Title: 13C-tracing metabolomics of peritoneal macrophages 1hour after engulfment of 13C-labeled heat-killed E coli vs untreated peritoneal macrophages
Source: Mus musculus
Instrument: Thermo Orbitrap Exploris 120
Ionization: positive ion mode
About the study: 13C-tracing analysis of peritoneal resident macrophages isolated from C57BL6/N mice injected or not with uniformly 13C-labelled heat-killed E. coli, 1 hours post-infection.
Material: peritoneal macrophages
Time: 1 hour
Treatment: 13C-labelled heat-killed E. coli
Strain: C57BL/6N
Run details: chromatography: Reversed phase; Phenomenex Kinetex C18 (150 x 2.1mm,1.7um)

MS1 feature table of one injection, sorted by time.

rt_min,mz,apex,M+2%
1.71,275.110,1.4e5,-
1.71,262.119,1.2e5,-
1.71,166.086,1.1e5,-
1.71,84.081,9.6e5,-
1.71,216.134,9.6e5,-
1.71,237.123,8.8e5,-
1.71,517.528,5.6e5,-
1.71,517.278,5.5e5,-
1.71,199.108,5.1e5,-
1.71,295.129,4.4e5,-
1.71,281.113,3.7e5,-
1.71,99.081,2.6e5,-
1.71,277.118,1.9e5,-
1.71,275.160,1.6e5,-
1.71,227.125,6.7e4,-
1.72,283.175,4.2e5,-
1.72,217.155,3.8e5,-
1.72,305.157,3.5e5,-
1.72,242.207,2.3e5,-
1.72,271.845,1.3e5,-
1.72,201.008,1.2e5,-
1.72,115.076,7.7e4,-
1.72,236.187,6.5e4,-
1.72,300.199,7.7e5,-
1.72,157.084,1.7e5,-
1.72,328.094,7.3e4,-
1.73,344.228,5.8e5,-
1.73,265.675,2.5e5,-
1.73,327.201,2.0e5,-
1.73,370.126,1.8e5,-
1.73,302.207,1.6e5,-
1.73,135.102,9.7e4,-
1.73,183.099,9.0e4,-
1.73,225.110,8.9e4,-
1.73,319.136,8.1e4,-
1.73,180.102,1.1e6,-
1.73,295.165,7.9e5,-
1.73,349.183,2.0e5,-
1.73,358.207,1.2e5,-
1.73,276.134,9.2e4,-
1.73,279.202,7.7e4,-
1.73,748.068,6.5e4,-
1.73,158.096,6.3e4,-
1.74,388.254,5.9e5,-
1.74,769.243,2.9e5,-
1.74,233.150,2.6e5,-
1.74,704.973,2.2e5,-
1.74,393.209,1.8e5,-
1.74,846.167,1.6e5,-
1.74,848.817,6.7e5,-
1.74,848.617,5.0e5,-
1.74,849.018,4.8e5,-
1.74,845.815,4.0e5,-
1.74,849.218,3.9e5,-
1.74,846.214,3.6e5,-
1.74,846.415,2.6e5,-
1.74,257.226,1.9e5,-
1.74,845.614,1.8e5,-
1.74,217.097,1.7e5,-
1.74,371.228,1.5e5,-
1.74,769.060,1.4e5,-
1.74,402.233,1.3e5,-
1.74,251.206,1.3e5,-
1.74,251.139,1.2e5,-
1.74,382.126,7.4e4,-
1.75,808.998,6.3e5,-
1.75,432.280,6.2e5,-
1.75,809.199,6.0e5,-
1.75,808.798,5.8e5,-
1.75,846.015,3.6e5,-
1.75,809.400,3.6e5,-
1.75,297.127,2.9e5,-
1.75,243.170,2.9e5,-
1.75,217.155,2.4e5,-
1.75,437.236,1.6e5,-
1.75,446.260,1.3e5,-
1.75,332.218,7.8e4,-
1.75,357.214,1.1e6,-
1.75,130.159,8.5e5,-
1.75,420.727,7.6e5,-
1.75,476.307,4.5e5,-
1.75,219.113,2.3e5,-
1.75,316.223,1.6e5,-
1.75,820.610,9.8e4,-
1.76,520.333,3.5e5,-
1.76,294.221,2.9e5,-
1.76,190.090,1.8e5,-
1.76,342.239,1.6e5,-
1.76,285.190,1.1e5,-
1.76,336.192,6.0e4,-
1.76,866.941,5.6e5,-
1.76,622.310,2.2e5,-
1.76,344.254,1.7e5,-
1.76,954.430,1.0e5,-
1.77,313.155,1.1e6,-
1.77,870.195,1.0e6,-
1.77,870.445,1.0e6,-
1.77,710.611,7.9e5,-
1.77,710.360,5.7e5,-
1.77,869.944,4.8e5,-
1.77,866.691,4.5e5,-
1.77,870.946,4.3e5,-
1.77,318.181,3.9e5,-
1.77,660.096,3.2e5,-
1.77,889.901,2.7e5,-
1.77,714.114,2.6e5,-
1.77,867.443,2.3e5,-
1.77,713.864,2.1e5,-
1.77,681.235,1.8e5,-
1.77,780.148,1.7e5,-
1.77,173.154,1.2e5,-
1.77,778.554,1.2e5,-
1.77,171.138,1.1e6,-
1.77,99.512,9.8e5,-
1.77,189.148,6.6e5,-
1.77,215.125,5.6e5,-
1.77,459.257,5.0e5,-
1.77,663.600,3.1e5,-
1.77,253.141,3.0e5,-
1.77,663.850,2.1e5,-
1.77,213.148,1.4e5,-
1.78,211.130,7.6e5,-
1.78,260.186,5.6e5,-
1.78,398.157,5.1e5,-
1.78,905.196,2.1e5,-
1.78,905.054,2.0e5,-
1.78,304.212,1.5e5,-
1.78,149.023,1.4e5,-
1.78,239.175,1.3e5,-
1.78,210.110,1.1e5,-
1.78,309.131,9.0e4,-
1.78,153.127,8.7e4,-
1.78,231.159,7.9e4,-
1.78,180.065,4.7e5,-
1.78,792.172,2.2e5,-
1.78,905.339,1.8e5,-
1.78,183.101,1.3e5,-
1.78,170.118,1.1e5,-
1.78,583.272,1.1e5,-
1.78,419.264,9.4e4,-
1.78,277.158,8.7e4,-
1.78,376.226,8.6e4,-
1.78,904.911,8.2e4,-
1.78,297.131,6.6e4,-
1.79,113.096,7.4e5,-
1.79,255.157,2.9e5,-
1.79,149.117,2.5e5,-
1.79,90.009,2.4e5,-
1.79,792.422,1.8e5,-
1.79,267.120,1.4e5,-
1.79,169.086,1.4e5,-
1.79,905.626,1.3e5,-
1.79,239.125,1.1e5,-
1.79,223.094,8.6e4,-
1.79,183.988,8.6e4,-
1.79,174.128,6.3e4,-
1.79,259.202,8.1e5,-
1.79,172.956,5.4e5,-
1.79,363.238,4.5e5,-
1.79,355.063,2.3e5,-
1.79,281.095,2.1e5,-
1.79,691.912,1.9e5,-
1.79,100.076,1.8e5,-
1.79,691.661,1.3e5,-
1.79,618.791,1.3e5,-
1.79,198.128,9.6e4,-
1.79,209.082,8.5e4,-
1.79,131.930,8.1e4,-
1.79,282.910,7.9e4,-
1.79,139.018,7.4e4,-
1.79,203.164,6.3e4,-
1.79,111.117,5.8e5,-
1.79,169.122,3.2e5,-
1.79,123.117,1.8e5,-
1.79,151.112,1.0e5,-
1.79,159.084,8.1e4,-
1.79,126.972,7.2e4,-
1.80,99.014,7.7e5,-
1.80,97.515,7.1e5,-
1.80,111.039,3.9e5,-
1.80,293.186,2.6e5,-
1.80,167.013,2.5e5,-
1.80,295.115,1.5e5,-
1.80,227.128,9.7e4,-
1.80,214.141,7.1e4,-
1.80,204.105,7.6e5,-
1.80,590.280,2.8e5,-
1.80,345.227,2.5e5,-
1.80,84.045,1.7e5,-
1.80,245.138,1.4e5,-
1.80,255.120,1.4e5,-
1.80,270.042,9.7e4,-
1.80,174.185,9.2e4,-
1.80,327.217,8.9e4,-
1.80,291.196,8.7e4,-
1.80,153.091,7.1e4,-
1.80,290.160,6.4e4,-
1.81,385.220,5.2e5,-
1.81,235.094,1.5e5,-
1.81,243.280,1.4e5,-
